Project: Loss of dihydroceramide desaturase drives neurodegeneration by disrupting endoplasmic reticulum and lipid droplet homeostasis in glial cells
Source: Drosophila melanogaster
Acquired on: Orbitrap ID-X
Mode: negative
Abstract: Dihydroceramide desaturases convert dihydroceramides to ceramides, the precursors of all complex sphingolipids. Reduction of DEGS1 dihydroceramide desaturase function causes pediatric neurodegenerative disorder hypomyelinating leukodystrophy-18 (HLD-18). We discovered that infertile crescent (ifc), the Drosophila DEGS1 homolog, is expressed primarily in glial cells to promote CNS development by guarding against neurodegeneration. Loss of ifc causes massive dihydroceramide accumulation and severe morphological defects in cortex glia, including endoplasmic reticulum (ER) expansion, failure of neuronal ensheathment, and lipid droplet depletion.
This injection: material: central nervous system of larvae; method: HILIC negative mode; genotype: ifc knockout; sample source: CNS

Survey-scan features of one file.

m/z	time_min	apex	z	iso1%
431.338	1.04	7.5e4	-	-
113.036	1.04	7.1e4	-	-
373.045	1.04	6.9e4	-	-
71.067	1.04	6.0e4	-	-
166.040	1.04	5.3e4	-	-
112.984	1.04	5.2e4	-	-
113.061	1.04	5.0e4	-	-
167.038	1.04	4.9e4	-	-
87.009	1.04	4.8e4	-	-
297.279	1.04	4.8e4	-	-
270.812	1.04	4.8e4	-	-
157.085	1.04	4.7e4	-	-
116.025	1.04	4.7e4	-	-
119.025	1.04	4.6e4	-	-
116.928	1.04	4.3e4	-	-
98.025	1.04	3.8e4	-	-
301.166	1.06	2.7e5	-	-
233.104	1.06	1.0e5	-	-
299.259	1.06	8.2e4	-	-
121.028	1.06	8.1e4	-	-
97.041	1.06	5.5e4	-	-
178.051	1.06	5.1e4	-	-
130.087	1.06	4.4e4	-	-
103.040	1.06	4.4e4	-	-
159.102	1.06	4.2e4	-	-
74.025	1.06	3.4e4	-	-
121.041	1.06	2.8e4	-	-
142.051	1.06	2.8e4	-	-
157.050	1.06	2.6e4	-	-
818.556	1.09	1.5e5	-	-
792.540	1.09	1.4e5	-	-
790.525	1.09	1.2e5	1	41
820.570	1.09	1.1e5	-	-
226.181	1.09	8.2e4	-	-
91.030	1.09	7.1e4	-	-
816.540	1.09	5.0e4	-	-
145.050	1.09	4.1e4	-	-
237.125	1.09	3.2e4	-	-
129.056	1.12	8.6e4	-	-
293.070	1.12	4.4e4	-	-
203.065	1.17	5.5e5	1	10
94.981	1.17	4.5e5	-	-
93.009	1.17	1.3e5	-	-
94.980	1.17	1.0e5	-	-
478.295	1.17	9.2e4	-	-
135.945	1.17	8.5e4	-	-
186.113	1.17	6.1e4	-	-
85.029	1.17	4.3e4	-	-
76.970	1.17	3.0e4	-	-
137.940	1.17	2.9e4	-	-
452.279	1.20	1.1e5	-	-
103.040	1.20	6.9e4	-	-
99.020	1.20	4.5e4	-	-
98.025	1.20	2.8e4	-	-
91.022	1.23	2.4e5	1	7
75.008	1.23	2.4e5	1	10
166.054	1.23	1.7e5	-	-
171.066	1.23	1.1e5	-	-
128.035	1.23	9.1e4	-	-
87.009	1.23	5.9e4	-	-
97.041	1.23	5.8e4	1	3
237.062	1.23	4.7e4	-	-
187.098	1.23	4.1e4	-	-
115.040	1.23	3.8e4	-	-
93.001	1.23	2.9e4	-	-
166.054	1.32	1.4e5	-	-
116.928	1.35	3.0e4	-	-
109.041	1.35	2.9e4	-	-
75.008	1.44	2.6e5	1	10
109.041	1.44	3.2e4	1	6
108.996	1.44	3.0e4	-	-
94.980	1.47	5.9e4	-	-
104.025	1.47	4.5e4	1	4
114.936	1.47	3.1e4	-	-
116.928	1.47	3.1e4	1	11
163.033	1.47	2.6e4	1	10
121.029	1.50	2.7e4	-	-
83.025	1.53	8.7e4	1	3
91.030	1.53	6.7e4	-	-
68.014	1.53	3.2e4	-	-
165.019	1.56	8.1e5	1	9
166.054	1.56	1.8e5	-	-
165.017	1.56	1.3e5	1	6
135.945	1.56	8.4e4	1	3
661.530	1.59	1.7e5	1	32
112.985	1.59	9.2e4	-	-
689.562	1.59	6.4e4	1	44
116.934	1.59	3.4e4	-	-
633.498	1.59	2.9e4	1	37
171.066	1.68	2.0e5	1	6
93.009	1.68	1.7e5	1	3
116.928	1.68	1.4e5	-	-
114.936	1.68	8.2e4	-	-
127.076	1.68	6.6e4	1	6
171.064	1.68	3.0e4	-	-
633.501	1.68	3.0e4	-	-
157.052	1.68	2.5e4	1	15
89.024	1.71	2.2e5	-	-
171.066	1.71	2.1e5	1	6
89.023	1.71	5.1e4	-	-
92.025	1.71	3.1e4	-	-
98.025	1.71	2.6e4	-	-
135.945	1.74	1.2e5	1	2
112.985	1.74	1.2e5	-	-
126.905	1.74	7.7e4	-	-
91.030	1.74	6.0e4	1	5
157.052	1.74	5.2e4	1	7
68.014	1.74	5.0e4	-	-
116.934	1.74	3.6e4	-	-
119.025	1.74	3.1e4	-	-
121.041	1.74	2.8e4	1	8
90.010	1.74	2.7e4	-	-
116.025	1.74	2.6e4	-	-
87.009	1.77	4.3e4	1	3
91.029	1.80	9.0e4	1	3
117.019	1.80	5.8e4	-	-
138.031	1.80	5.2e4	-	-
134.047	1.83	3.8e4	-	-
352.226	1.83	2.7e4	-	-
76.970	1.83	2.6e4	-	-
255.233	1.86	1.9e5	1	14
283.264	1.86	1.8e5	1	16
91.022	1.86	1.5e5	-	-
91.021	1.86	3.4e4	-	-
281.249	1.86	3.4e4	1	17
94.981	1.89	4.6e5	-	-
91.030	1.89	5.2e4	-	-
128.035	1.92	5.5e5	1	1
128.034	1.92	9.9e4	1	4
99.020	1.92	4.2e4	-	-
88.040	1.98	3.3e4	1	3
112.985	2.01	5.1e4	-	-
114.936	2.01	3.4e4	-	-
111.020	2.05	6.9e4	1	4
83.025	2.14	5.8e4	-	-
91.022	2.17	1.3e5	-	-
116.928	2.20	1.0e5	-	-
88.040	2.23	3.6e4	-	-
80.917	2.26	3.8e4	-	-
78.919	2.29	2.7e4	-	-
83.025	2.35	5.8e4	-	-
94.981	2.38	4.1e5	-	-
91.022	2.38	1.3e5	1	12
99.020	2.38	4.0e4	-	-
114.936	2.38	3.8e4	-	-
116.928	2.42	1.4e5	-	-
126.905	2.42	5.9e4	-	-
93.001	2.42	2.7e4	-	-
116.927	2.45	2.7e4	-	-
97.041	2.45	2.6e4	-	-
94.981	2.48	4.3e5	-	-
93.009	2.48	1.0e5	-	-
194.906	2.48	4.6e4	-	-
134.047	2.48	2.8e4	-	-
94.980	2.54	9.3e4	-	-
134.047	2.57	4.4e4	-	-
134.893	2.57	2.5e4	-	-
134.894	2.60	1.9e5	-	-
93.009	2.60	1.2e5	1	3
83.025	2.60	6.7e4	-	-
96.969	2.60	6.0e4	-	-
126.905	2.60	6.0e4	-	-
112.985	2.60	6.0e4	-	-
134.893	2.69	3.7e4	-	-
68.014	2.69	3.2e4	-	-
93.009	2.69	2.7e4	-	-
97.041	2.73	3.9e4	-	-
208.935	2.73	3.8e4	-	-
96.970	2.76	1.2e5	-	-
136.891	2.76	6.8e4	-	-
112.985	2.76	5.8e4	-	-
279.039	2.85	5.9e4	1	7
246.057	2.85	4.1e4	1	9
330.919	2.85	3.4e4	-	-
92.928	2.85	2.9e4	-	-
196.065	2.85	2.8e4	1	8
96.970	2.94	1.6e5	1	1
68.014	3.04	2.8e4	-	-
93.009	3.10	1.1e5	-	-
83.025	3.10	4.7e4	-	-
83.025	3.23	5.2e4	-	-
98.967	3.29	7.6e4	-	-
91.030	3.29	2.5e4	-	-
91.022	3.32	7.0e4	-	-
164.071	3.38	9.4e4	1	11
96.970	3.41	2.3e5	-	-
93.009	3.41	1.2e5	1	4
126.905	3.41	5.8e4	-	-
128.035	3.41	5.3e4	-	-
92.928	3.41	3.4e4	-	-
68.014	3.41	3.1e4	-	-
114.936	3.41	3.0e4	-	-
132.868	3.41	2.6e4	-	-
96.970	3.48	2.0e5	-	-
83.025	3.51	4.4e4	-	-
96.970	3.60	2.4e5	-	-
98.967	3.60	1.0e5	-	-
112.985	3.60	7.2e4	-	-
91.030	3.63	3.1e4	-	-
226.996	3.67	1.5e5	1	5
111.020	3.67	1.0e5	-	-
128.035	3.67	6.2e4	1	5
208.934	3.67	2.6e4	-	-
97.041	3.70	3.9e4	-	-
88.004	3.70	3.0e4	-	-
91.022	3.76	1.2e5	1	11
91.030	3.76	4.5e4	1	5
94.981	3.79	3.7e5	-	-
93.009	3.79	1.2e5	-	-
83.025	3.79	5.0e4	-	-
99.020	3.79	3.9e4	-	-
130.087	3.82	1.6e5	1	6
130.086	3.82	3.1e4	1	12
68.014	3.82	2.5e4	-	-
267.074	3.85	3.5e4	1	11
135.030	3.88	2.8e4	-	-
94.981	3.94	3.5e5	-	-
166.054	3.94	1.4e5	-	-
91.030	3.94	4.6e4	1	5
116.928	4.10	2.6e4	-	-
91.022	4.16	1.2e5	1	11
126.905	4.16	6.2e4	-	-
128.035	4.16	4.3e4	-	-
99.020	4.16	3.8e4	-	-
97.041	4.16	3.2e4	-	-
166.054	4.19	1.4e5	-	-
114.936	4.23	2.5e4	-	-
195.051	4.29	4.3e4	1	5
93.009	4.38	1.1e5	1	3
91.030	4.38	4.1e4	1	5
88.040	4.42	3.3e4	-	-
203.082	4.45	9.2e4	1	8
83.025	4.45	3.7e4	-	-
116.928	4.48	5.1e4	-	-
245.043	4.48	2.6e4	-	-
91.030	4.51	4.2e4	-	-
126.905	4.54	6.4e4	-	-
94.981	4.57	3.5e5	-	-
166.054	4.57	1.4e5	-	-
112.985	4.57	4.1e4	-	-
175.022	4.57	3.2e4	1	13
116.071	4.60	8.2e4	-	-
175.022	4.67	3.7e4	-	-
93.009	4.76	1.1e5	-	-
91.022	4.79	1.2e5	-	-
114.055	4.82	3.2e4	-	-
242.052	4.82	2.6e4	1	6
126.905	4.88	6.3e4	-	-
91.022	4.98	1.0e5	1	12
94.981	5.01	3.3e5	-	-
166.054	5.01	1.3e5	-	-
91.030	5.01	4.1e4	-	-
88.040	5.01	3.7e4	-	-
97.041	5.01	3.6e4	-	-
116.928	5.01	2.8e4	-	-
74.025	5.01	2.8e4	-	-
98.025	5.01	2.6e4	-	-
180.066	5.07	8.7e4	-	-
94.981	5.11	2.8e5	-	-
93.009	5.17	1.2e5	-	-
83.025	5.17	3.3e4	-	-
181.071	5.26	2.1e5	1	6
181.069	5.26	3.1e4	1	6
91.022	5.30	1.1e5	-	-
166.054	5.33	1.2e5	-	-
126.905	5.33	6.7e4	-	-
88.040	5.36	3.8e4	-	-
126.905	5.46	5.7e4	-	-
91.030	5.46	3.1e4	-	-
199.805	5.46	2.5e4	-	-
124.007	5.49	4.6e5	1	1
124.006	5.49	9.6e4	1	6
124.006	5.52	9.1e4	-	-
118.051	5.58	6.9e4	1	3
99.020	5.61	3.6e4	-	-
74.025	5.61	2.5e4	-	-
94.981	5.68	3.7e5	-	-
346.056	5.71	2.4e5	1	6
88.040	5.74	4.5e4	-	-
99.020	5.74	4.1e4	-	-
188.056	5.80	1.2e5	1	7
91.022	5.80	1.1e5	-	-
93.009	5.80	1.1e5	-	-
126.905	5.80	5.9e4	-	-
128.035	5.84	7.9e4	1	4
146.044	5.87	1.1e5	1	5
102.056	5.87	3.6e4	1	4
146.046	5.90	6.5e5	1	5
306.076	5.90	5.3e5	1	8
88.040	5.90	1.7e5	1	3
146.044	5.90	1.2e5	1	5
117.019	5.93	7.0e4	1	5
154.060	5.99	1.3e5	1	6
154.062	6.02	8.1e5	1	6
174.040	6.02	7.1e5	1	10
91.022	6.02	1.1e5	-	-
93.046	6.02	4.6e4	1	5
130.050	6.02	2.9e4	-	-
174.041	6.08	1.1e6	1	7
130.051	6.08	3.8e4	-	-
174.038	6.11	1.8e5	1	6
174.037	6.11	2.7e4	1	14
132.030	6.18	2.8e5	1	4
131.046	6.21	1.2e5	-	-
145.060	6.21	4.7e4	-	-
132.028	6.21	4.4e4	1	4
113.036	6.21	2.8e4	-	-
145.062	6.24	2.5e5	1	4
94.980	6.24	7.8e4	-	-
662.103	6.24	4.1e4	1	35
474.147	6.24	3.6e4	-	-
91.022	6.27	1.5e5	-	-
93.009	6.27	1.4e5	1	5
487.179	6.27	1.0e5	1	14
473.163	6.27	4.7e4	1	17
112.985	6.27	4.0e4	-	-
83.025	6.27	3.2e4	-	-
91.021	6.27	3.2e4	-	-
341.109	6.30	5.3e6	1	13
683.226	6.30	4.0e5	1	24
94.981	6.30	3.5e5	-	-
404.105	6.30	3.0e5	1	13
384.115	6.30	2.2e5	1	11
513.123	6.30	9.9e4	1	18
126.905	6.30	7.8e4	-	-
496.179	6.30	5.1e4	1	19
363.091	6.30	4.4e4	1	12
91.030	6.30	3.8e4	-	-
123.902	6.30	2.8e4	-	-
270.813	6.30	2.8e4	-	-
98.025	6.30	2.7e4	-	-
387.114	6.30	2.7e4	-	-
855.240	6.30	2.6e4	1	35
171.006	6.33	2.2e5	1	2
94.980	6.33	8.0e4	-	-
147.029	6.33	5.9e4	1	15
171.004	6.33	3.2e4	1	14
91.022	6.36	1.4e5	-	-
99.020	6.36	4.1e4	-	-
102.056	6.36	3.8e4	-	-
489.147	6.38	1.1e5	1	17
94.980	6.38	6.1e4	-	-
74.025	6.38	4.5e4	-	-
129.019	6.38	3.5e4	1	8
446.152	6.38	3.0e4	-	-
104.035	6.45	8.6e4	1	3
96.970	6.45	6.3e4	-	-
145.014	6.45	5.4e4	-	-
148.033	6.45	5.1e4	-	-
168.991	6.45	4.6e4	-	-
126.905	6.48	5.6e4	-	-
94.981	6.54	2.4e5	-	-
166.054	6.54	5.3e4	-	-
88.040	6.54	4.3e4	-	-
128.035	6.54	3.5e4	-	-
214.049	6.57	3.0e5	1	4
91.022	6.57	1.2e5	-	-
93.009	6.57	1.1e5	1	4
99.020	6.57	4.2e4	-	-
97.041	6.57	3.1e4	-	-
91.030	6.57	2.6e4	-	-
258.039	6.60	4.2e4	1	4
78.958	6.63	3.8e4	-	-
96.970	6.67	1.8e6	1	0
96.969	6.67	4.2e5	1	1
194.943	6.67	3.3e4	-	-
196.895	6.67	2.7e4	-	-
194.946	6.73	5.1e5	-	-
78.959	6.73	3.7e5	-	-
292.923	6.73	2.6e5	-	-
176.936	6.73	1.6e5	-	-
194.944	6.73	7.5e4	-	-
176.933	6.73	2.6e4	-	-
390.900	6.73	2.6e4	-	-
78.958	6.76	1.4e5	-	-
606.077	6.86	3.5e4	1	16
133.014	6.92	6.4e5	1	3
94.981	6.92	1.3e5	-	-
133.012	6.92	1.2e5	1	16
115.003	6.92	3.2e4	-	-
78.959	7.08	1.4e5	-	-
99.020	7.18	4.1e4	-	-
91.022	7.21	1.3e5	-	-
426.022	7.21	1.2e5	1	7
93.009	7.21	1.0e5	1	4
259.023	7.21	7.4e4	1	5
126.905	7.21	4.9e4	-	-
88.040	7.21	4.0e4	-	-
91.030	7.21	2.6e4	1	5
93.009	7.34	1.1e5	-	-
88.040	7.34	4.1e4	1	4
116.928	7.37	2.6e4	-	-
94.981	7.47	1.6e5	-	-
93.009	7.50	1.1e5	-	-
126.905	7.50	5.2e4	-	-
128.035	7.50	3.5e4	-	-
194.906	7.50	2.7e4	-	-
78.959	7.53	4.1e4	-	-
116.928	7.56	5.0e4	-	-
116.035	7.56	4.0e4	1	3
